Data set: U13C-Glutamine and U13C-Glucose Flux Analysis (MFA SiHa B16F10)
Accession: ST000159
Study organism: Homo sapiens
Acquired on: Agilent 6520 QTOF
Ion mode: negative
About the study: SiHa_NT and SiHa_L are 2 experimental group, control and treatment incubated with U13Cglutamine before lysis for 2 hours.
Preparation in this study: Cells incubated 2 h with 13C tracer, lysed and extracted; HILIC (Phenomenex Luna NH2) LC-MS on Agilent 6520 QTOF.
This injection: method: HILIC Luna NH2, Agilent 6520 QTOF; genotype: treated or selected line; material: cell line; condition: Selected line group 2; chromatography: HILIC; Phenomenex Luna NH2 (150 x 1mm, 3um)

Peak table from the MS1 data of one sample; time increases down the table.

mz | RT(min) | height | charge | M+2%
198.911 | 14.09 | 1.4e3 | - | -
286.902 | 14.09 | 1.1e3 | - | -
247.049 | 14.11 | 1.7e3 | - | -
258.925 | 14.11 | 1.1e3 | - | -
406.163 | 14.13 | 1.1e3 | - | -
140.940 | 14.14 | 1.2e3 | - | -
189.942 | 14.14 | 1.2e3 | - | -
433.297 | 14.16 | 1.1e3 | - | -
255.020 | 14.16 | 1.1e3 | - | -
263.069 | 14.19 | 1.4e3 | - | -
255.028 | 14.19 | 1.2e3 | - | -
246.901 | 14.19 | 1.2e3 | - | -
124.964 | 14.21 | 2.5e3 | - | -
233.047 | 14.21 | 2.1e3 | - | -
198.913 | 14.21 | 1.4e3 | - | -
216.921 | 14.23 | 1.6e3 | - | -
173.101 | 14.23 | 1.4e3 | - | -
235.182 | 14.24 | 1.1e3 | - | -
289.066 | 14.26 | 1.1e3 | - | -
254.908 | 14.26 | 1.1e3 | - | -
612.792 | 14.28 | 1.1e3 | - | -
216.921 | 14.33 | 1.6e3 | - | -
285.098 | 14.34 | 1.5e3 | - | -
234.924 | 14.38 | 1.1e3 | - | -
334.142 | 14.38 | 1.1e3 | - | -
173.957 | 14.39 | 2.6e3 | - | -
361.188 | 14.39 | 1.1e3 | - | -
282.098 | 14.41 | 1.6e3 | - | -
255.024 | 14.41 | 1.1e3 | - | -
257.048 | 14.41 | 1.1e3 | - | -
173.103 | 14.43 | 1.4e3 | - | -
384.013 | 14.49 | 1.2e3 | - | -
285.046 | 14.49 | 1.1e3 | - | -
455.964 | 14.49 | 1.1e3 | - | -
192.069 | 14.51 | 1.3e3 | - | -
289.064 | 14.51 | 1.3e3 | - | -
261.128 | 14.51 | 1.1e3 | - | -
200.901 | 14.53 | 1.9e3 | - | -
310.005 | 14.53 | 1.7e3 | - | -
375.975 | 14.53 | 1.4e3 | - | -
425.147 | 14.53 | 1.1e3 | - | -
218.911 | 14.54 | 2.8e3 | - | -
240.953 | 14.54 | 1.7e3 | - | -
279.048 | 14.54 | 1.5e3 | - | -
154.062 | 14.56 | 1.9e3 | - | -
328.165 | 14.56 | 1.7e3 | - | -
583.053 | 14.56 | 1.7e3 | 1 | -
447.129 | 14.56 | 1.5e3 | - | -
183.062 | 14.56 | 1.4e3 | - | -
118.051 | 14.56 | 1.2e3 | - | -
196.930 | 14.58 | 2.9e3 | - | -
214.937 | 14.58 | 2.3e3 | - | -
204.980 | 14.58 | 1.9e3 | - | -
688.143 | 14.58 | 1.6e3 | - | -
262.935 | 14.58 | 1.4e3 | - | -
324.081 | 14.58 | 1.4e3 | - | -
256.898 | 14.59 | 3.5e3 | - | -
399.987 | 14.59 | 2.1e3 | - | -
357.170 | 14.59 | 1.9e3 | - | -
644.178 | 14.59 | 1.8e3 | 1 | -
471.087 | 14.59 | 1.7e3 | - | -
358.011 | 14.59 | 1.5e3 | - | -
599.035 | 14.59 | 1.5e3 | - | -
666.159 | 14.59 | 1.3e3 | - | -
420.011 | 14.59 | 1.2e3 | - | -
592.154 | 14.59 | 1.2e3 | - | -
268.952 | 14.59 | 1.1e3 | - | -
275.120 | 14.61 | 3.2e3 | - | -
322.011 | 14.61 | 2.7e3 | - | -
280.038 | 14.61 | 2.6e3 | - | -
350.008 | 14.61 | 2.0e3 | - | -
288.921 | 14.61 | 1.8e3 | - | -
204.984 | 14.61 | 1.6e3 | - | -
358.114 | 14.61 | 1.3e3 | - | -
285.099 | 14.61 | 1.3e3 | - | -
222.937 | 14.61 | 1.1e3 | - | -
319.076 | 14.61 | 1.1e3 | - | -
449.107 | 14.63 | 2.7e3 | 1 | -
561.071 | 14.63 | 2.2e3 | 1 | 24
527.064 | 14.63 | 2.1e3 | 1 | -
548.193 | 14.63 | 1.6e3 | - | -
242.945 | 14.63 | 1.6e3 | - | -
306.059 | 14.63 | 1.5e3 | - | -
278.935 | 14.63 | 1.4e3 | - | -
331.180 | 14.63 | 1.3e3 | - | -
297.108 | 14.63 | 1.2e3 | - | -
240.893 | 14.63 | 1.2e3 | - | -
178.974 | 14.64 | 2.7e3 | - | -
152.013 | 14.64 | 2.6e3 | - | -
258.910 | 14.64 | 2.0e3 | - | -
236.921 | 14.64 | 1.8e3 | - | -
379.995 | 14.64 | 1.4e3 | - | -
401.974 | 14.64 | 1.3e3 | - | -
446.003 | 14.64 | 1.2e3 | - | -
443.111 | 14.64 | 1.1e3 | - | -
521.080 | 14.66 | 3.3e3 | 1 | -
118.953 | 14.66 | 2.7e3 | - | -
286.045 | 14.66 | 1.6e3 | - | -
253.022 | 14.66 | 1.4e3 | - | -
382.030 | 14.66 | 1.3e3 | - | -
295.989 | 14.66 | 1.2e3 | - | -
356.024 | 14.68 | 2.4e3 | - | -
174.059 | 14.68 | 2.0e3 | - | -
201.071 | 14.68 | 1.3e3 | - | -
123.993 | 14.69 | 2.8e3 | - | -
198.915 | 14.69 | 1.1e3 | - | -
274.905 | 14.71 | 1.9e3 | - | -
146.036 | 14.71 | 1.1e3 | - | -
200.071 | 14.71 | 1.1e3 | - | -
164.967 | 14.73 | 1.2e3 | - | -
247.045 | 14.74 | 1.6e3 | - | -
285.095 | 14.74 | 1.2e3 | - | -
253.019 | 14.76 | 1.4e3 | - | -
447.274 | 14.76 | 1.2e3 | - | -
173.105 | 14.76 | 1.2e3 | - | -
473.286 | 14.76 | 1.1e3 | - | -
235.181 | 14.78 | 1.2e3 | - | -
291.114 | 14.83 | 1.4e3 | - | -
185.089 | 14.83 | 1.2e3 | - | -
256.900 | 14.84 | 2.0e3 | - | -
258.915 | 14.84 | 1.6e3 | - | -
289.113 | 14.86 | 2.0e3 | - | -
416.268 | 14.86 | 1.6e3 | - | -
271.098 | 14.86 | 1.4e3 | - | -
441.133 | 14.86 | 1.3e3 | - | -
193.055 | 14.86 | 1.2e3 | - | -
292.124 | 14.86 | 1.1e3 | - | -
216.922 | 14.88 | 1.4e3 | - | -
152.016 | 14.88 | 1.3e3 | - | -
146.034 | 14.89 | 1.1e3 | - | -
233.047 | 14.94 | 2.0e3 | - | -
198.964 | 14.94 | 1.9e3 | - | -
334.897 | 14.94 | 1.4e3 | - | -
198.912 | 14.94 | 1.2e3 | - | -
230.924 | 14.94 | 1.1e3 | - | -
285.098 | 14.96 | 1.3e3 | - | -
285.048 | 14.96 | 1.3e3 | - | -
208.071 | 14.96 | 1.2e3 | - | -
475.298 | 14.96 | 1.1e3 | - | -
433.292 | 14.98 | 1.6e3 | - | -
178.978 | 14.98 | 1.2e3 | - | -
193.057 | 14.98 | 1.1e3 | - | -
164.966 | 14.99 | 1.3e3 | - | -
234.922 | 15.01 | 1.5e3 | - | -
289.062 | 15.01 | 1.3e3 | - | -
449.286 | 15.01 | 1.1e3 | - | -
162.961 | 15.03 | 1.1e3 | - | -
461.290 | 15.03 | 1.1e3 | - | -
233.924 | 15.04 | 1.7e3 | - | -
261.127 | 15.04 | 1.3e3 | - | -
432.262 | 15.04 | 1.3e3 | - | -
239.015 | 15.06 | 1.1e3 | - | -
255.022 | 15.06 | 1.1e3 | - | -
150.934 | 15.08 | 1.5e3 | - | -
442.114 | 15.11 | 2.6e3 | - | -
283.264 | 15.11 | 1.6e3 | - | -
285.045 | 15.11 | 1.1e3 | - | -
285.098 | 15.14 | 1.2e3 | - | -
208.071 | 15.16 | 1.6e3 | - | -
336.896 | 15.16 | 1.5e3 | - | -
371.244 | 15.16 | 1.3e3 | - | -
431.230 | 15.18 | 1.5e3 | - | -
273.092 | 15.19 | 1.5e3 | - | -
196.994 | 15.19 | 1.3e3 | - | -
313.094 | 15.19 | 1.2e3 | - | -
325.028 | 15.19 | 1.2e3 | - | -
639.154 | 15.19 | 1.1e3 | - | -
150.936 | 15.19 | 1.1e3 | - | -
351.046 | 15.21 | 2.4e3 | - | -
366.014 | 15.21 | 1.8e3 | - | -
405.159 | 15.21 | 1.7e3 | - | -
431.226 | 15.21 | 1.4e3 | - | -
638.152 | 15.21 | 1.3e3 | - | -
373.025 | 15.21 | 1.3e3 | - | -
128.036 | 15.21 | 1.1e3 | - | -
343.212 | 15.23 | 2.1e3 | - | -
374.029 | 15.23 | 1.8e3 | - | -
635.142 | 15.23 | 1.5e3 | - | -
657.125 | 15.23 | 1.3e3 | - | -
276.099 | 15.23 | 1.3e3 | - | -
659.128 | 15.23 | 1.2e3 | - | -
315.181 | 15.24 | 2.8e3 | 1 | -
177.035 | 15.24 | 2.0e3 | - | -
660.135 | 15.24 | 1.9e3 | 1 | 71
154.028 | 15.24 | 1.8e3 | - | -
143.047 | 15.26 | 2.5e3 | - | -
275.104 | 15.26 | 2.4e3 | - | -
391.006 | 15.26 | 1.6e3 | - | -
480.993 | 15.26 | 1.6e3 | - | -
288.069 | 15.26 | 1.3e3 | - | -
388.001 | 15.26 | 1.1e3 | - | -
684.121 | 15.26 | 1.1e3 | - | -
263.010 | 15.28 | 2.0e3 | - | -
641.206 | 15.28 | 1.5e3 | 1 | -
637.148 | 15.28 | 1.5e3 | - | -
682.115 | 15.28 | 1.5e3 | - | -
329.193 | 15.28 | 1.4e3 | - | -
394.004 | 15.28 | 1.3e3 | - | -
250.076 | 15.28 | 1.2e3 | - | -
372.022 | 15.29 | 3.3e3 | - | -
263.006 | 15.29 | 2.2e3 | - | -
344.034 | 15.29 | 2.0e3 | - | -
346.037 | 15.29 | 1.4e3 | - | -
274.093 | 15.31 | 2.9e3 | - | -
415.024 | 15.31 | 2.3e3 | 1 | -
312.092 | 15.31 | 2.0e3 | - | -
663.155 | 15.31 | 1.3e3 | 1 | 36
160.007 | 15.31 | 1.2e3 | - | -
195.041 | 15.33 | 1.3e3 | - | -
548.148 | 15.34 | 1.8e3 | - | -
199.969 | 15.36 | 2.0e3 | - | -
253.021 | 15.38 | 2.0e3 | - | -
956.974 | 15.38 | 1.4e3 | - | -
146.033 | 15.38 | 1.2e3 | - | -
529.166 | 15.38 | 1.1e3 | - | -
514.216 | 15.39 | 1.9e3 | 2 | -
150.935 | 15.39 | 1.4e3 | - | -
285.048 | 15.39 | 1.2e3 | - | -
258.921 | 15.41 | 2.2e3 | - | -
198.963 | 15.43 | 1.5e3 | - | -
325.168 | 15.46 | 1.1e3 | - | -
208.934 | 15.48 | 1.1e3 | - | -
267.092 | 15.49 | 3.5e3 | - | -
247.051 | 15.49 | 1.7e3 | - | -
271.100 | 15.51 | 1.4e3 | - | -
234.924 | 15.53 | 1.8e3 | - | -
454.112 | 15.53 | 1.4e3 | - | -
137.072 | 15.53 | 1.1e3 | - | -
245.113 | 15.54 | 2.3e3 | - | -
285.100 | 15.54 | 1.9e3 | - | -
286.912 | 15.54 | 1.5e3 | - | -
417.049 | 15.54 | 1.3e3 | - | -
208.070 | 15.54 | 1.3e3 | - | -
265.145 | 15.56 | 2.5e3 | - | -
228.126 | 15.56 | 2.0e3 | - | -
242.080 | 15.56 | 1.4e3 | - | -
345.083 | 15.56 | 1.3e3 | - | -
685.192 | 15.56 | 1.2e3 | - | -
473.289 | 15.56 | 1.2e3 | - | -
274.102 | 15.56 | 1.1e3 | - | -
292.894 | 15.58 | 2.4e3 | - | -
233.050 | 15.58 | 2.2e3 | - | -
310.897 | 15.58 | 1.7e3 | - | -
157.119 | 15.58 | 1.5e3 | - | -
507.056 | 15.59 | 3.5e3 | - | -
263.008 | 15.59 | 2.2e3 | - | -
389.067 | 15.59 | 2.0e3 | - | -
707.181 | 15.59 | 1.3e3 | - | -
685.200 | 15.59 | 1.1e3 | - | -
238.902 | 15.59 | 1.1e3 | - | -
367.051 | 15.59 | 1.1e3 | - | -
239.060 | 15.61 | 3.1e3 | - | -
334.096 | 15.61 | 2.1e3 | - | -
253.021 | 15.61 | 1.5e3 | - | -
254.906 | 15.61 | 1.4e3 | - | -
273.124 | 15.63 | 3.5e3 | - | -
157.077 | 15.63 | 3.1e3 | - | -
461.036 | 15.63 | 1.4e3 | - | -
335.095 | 15.63 | 1.1e3 | - | -
210.922 | 15.63 | 1.1e3 | - | -
395.066 | 15.64 | 2.7e3 | - | -
377.055 | 15.64 | 1.6e3 | - | -
409.048 | 15.64 | 1.6e3 | - | -
345.072 | 15.64 | 1.2e3 | - | -
508.056 | 15.64 | 1.1e3 | - | -
585.029 | 15.64 | 1.1e3 | - | -
371.047 | 15.66 | 1.9e3 | - | -
228.124 | 15.66 | 1.9e3 | - | -
433.293 | 15.68 | 1.4e3 | - | -
157.123 | 15.68 | 1.3e3 | - | -
193.062 | 15.69 | 1.6e3 | - | -
217.101 | 15.69 | 1.3e3 | - | -
203.068 | 15.71 | 1.7e3 | - | -
254.903 | 15.71 | 1.3e3 | - | -
192.067 | 15.73 | 2.3e3 | - | -
190.062 | 15.73 | 2.1e3 | - | -
198.912 | 15.73 | 1.2e3 | - | -
189.060 | 15.76 | 2.1e3 | - | -
88.041 | 15.76 | 1.6e3 | - | -
234.927 | 15.76 | 1.5e3 | - | -
233.051 | 15.78 | 1.8e3 | - | -
294.901 | 15.78 | 1.6e3 | - | -
247.054 | 15.78 | 1.4e3 | - | -
114.021 | 15.78 | 1.2e3 | - | -
196.025 | 15.78 | 1.1e3 | - | -
165.059 | 15.79 | 3.2e3 | - | -
131.052 | 15.79 | 2.2e3 | - | -
180.061 | 15.79 | 2.0e3 | - | -
191.065 | 15.79 | 1.4e3 | - | -
187.097 | 15.81 | 2.2e3 | - | -
78.961 | 15.81 | 1.8e3 | - | -
271.097 | 15.81 | 1.6e3 | - | -
328.000 | 15.81 | 1.6e3 | - | -
150.934 | 15.81 | 1.6e3 | - | -
176.930 | 15.83 | 2.6e3 | - | -
154.087 | 15.83 | 2.0e3 | - | -
173.082 | 15.83 | 1.9e3 | - | -
254.905 | 15.83 | 1.6e3 | - | -
120.981 | 15.83 | 1.1e3 | - | -
129.021 | 15.83 | 1.1e3 | - | -
173.079 | 15.84 | 1.9e3 | - | -
253.997 | 15.84 | 1.3e3 | - | -
162.047 | 15.84 | 1.1e3 | - | -
147.032 | 15.86 | 2.5e3 | - | -
112.041 | 15.86 | 1.4e3 | - | -
272.003 | 15.86 | 1.2e3 | - | -
673.118 | 15.88 | 2.1e3 | - | -
349.982 | 15.88 | 1.3e3 | - | -
122.027 | 15.88 | 1.1e3 | - | -
147.030 | 15.91 | 2.5e3 | - | -
192.019 | 15.91 | 1.1e3 | - | -
115.049 | 15.93 | 2.8e3 | - | -
139.001 | 15.93 | 2.8e3 | - | -
545.071 | 15.93 | 2.7e3 | 1 | 29
198.962 | 15.93 | 1.7e3 | - | -
550.089 | 15.93 | 1.6e3 | - | -
185.086 | 15.93 | 1.2e3 | - | -
74.025 | 15.93 | 1.1e3 | - | -
690.084 | 15.94 | 2.7e3 | - | -
637.090 | 15.94 | 1.1e3 | - | -
310.894 | 15.94 | 1.1e3 | - | -
71.016 | 15.96 | 2.6e3 | - | -
672.029 | 15.98 | 1.6e3 | - | -
695.100 | 15.98 | 1.5e3 | - | -
639.092 | 15.99 | 2.9e3 | - | -
656.059 | 15.99 | 2.1e3 | - | -
666.015 | 15.99 | 1.4e3 | - | -
208.070 | 15.99 | 1.1e3 | - | -
72.019 | 15.99 | 1.1e3 | - | -
655.057 | 16.01 | 2.9e3 | - | -
116.009 | 16.01 | 2.6e3 | - | -
73.029 | 16.01 | 2.3e3 | - | -
657.065 | 16.01 | 1.8e3 | - | -
642.099 | 16.01 | 1.5e3 | - | -
616.104 | 16.03 | 3.5e3 | - | -
640.096 | 16.03 | 2.0e3 | - | -
305.545 | 16.03 | 2.0e3 | - | -
630.062 | 16.03 | 1.8e3 | - | -
631.061 | 16.03 | 1.6e3 | - | -
658.068 | 16.03 | 1.4e3 | 1 | -
784.147 | 16.03 | 1.4e3 | - | -
677.043 | 16.03 | 1.3e3 | - | -
649.046 | 16.04 | 1.6e3 | - | -
651.046 | 16.04 | 1.5e3 | - | -
661.071 | 16.04 | 1.1e3 | - | -
636.081 | 16.06 | 3.5e3 | 1 | -
641.098 | 16.06 | 2.5e3 | - | -
306.546 | 16.06 | 1.8e3 | - | -
652.049 | 16.06 | 1.7e3 | 1 | -
254.904 | 16.06 | 1.6e3 | - | -
173.077 | 16.06 | 1.2e3 | - | -
644.034 | 16.08 | 2.1e3 | 1 | 29
632.067 | 16.08 | 1.9e3 | - | -
658.061 | 16.08 | 1.6e3 | - | -
73.025 | 16.08 | 1.4e3 | - | -
620.108 | 16.09 | 3.3e3 | - | -
597.062 | 16.09 | 2.4e3 | - | -
328.056 | 16.09 | 2.3e3 | - | -
563.068 | 16.09 | 1.9e3 | - | -
637.070 | 16.09 | 1.5e3 | - | -
600.073 | 16.11 | 3.4e3 | 1 | -
615.081 | 16.11 | 3.3e3 | - | -
305.044 | 16.11 | 3.3e3 | - | -
631.046 | 16.11 | 1.6e3 | - | -
241.147 | 16.11 | 1.1e3 | - | -
629.059 | 16.13 | 2.7e3 | - | -
171.066 | 16.13 | 2.2e3 | - | -
208.935 | 16.13 | 1.6e3 | - | -
216.921 | 16.13 | 1.5e3 | - | -
306.550 | 16.13 | 1.3e3 | - | -
567.060 | 16.13 | 1.1e3 | - | -
533.076 | 16.13 | 1.1e3 | - | -
568.065 | 16.14 | 2.3e3 | - | -
595.056 | 16.14 | 2.2e3 | - | -
287.539 | 16.14 | 1.7e3 | - | -
638.077 | 16.14 | 1.1e3 | - | -
286.911 | 16.14 | 1.1e3 | - | -
449.067 | 16.16 | 3.4e3 | 1 | -
469.044 | 16.16 | 1.8e3 | - | -
596.058 | 16.16 | 1.4e3 | - | -
145.015 | 16.16 | 1.4e3 | - | -
195.033 | 16.16 | 1.2e3 | - | -
463.037 | 16.16 | 1.2e3 | - | -
253.021 | 16.16 | 1.1e3 | - | -
307.090 | 16.18 | 3.3e3 | - | -
430.094 | 16.18 | 2.4e3 | - | -
285.038 | 16.18 | 1.5e3 | - | -
451.073 | 16.18 | 1.3e3 | - | -
239.998 | 16.19 | 2.4e3 | - | -
569.063 | 16.19 | 2.1e3 | - | -
234.032 | 16.19 | 1.9e3 | - | -
317.976 | 16.19 | 1.5e3 | - | -
272.092 | 16.19 | 1.4e3 | - | -
880.022 | 16.19 | 1.2e3 | - | -
238.995 | 16.21 | 2.8e3 | - | -
211.123 | 16.21 | 2.3e3 | - | -
237.992 | 16.21 | 2.0e3 | - | -
210.917 | 16.21 | 1.9e3 | - | -
592.046 | 16.21 | 1.5e3 | - | -
565.055 | 16.21 | 1.4e3 | - | -
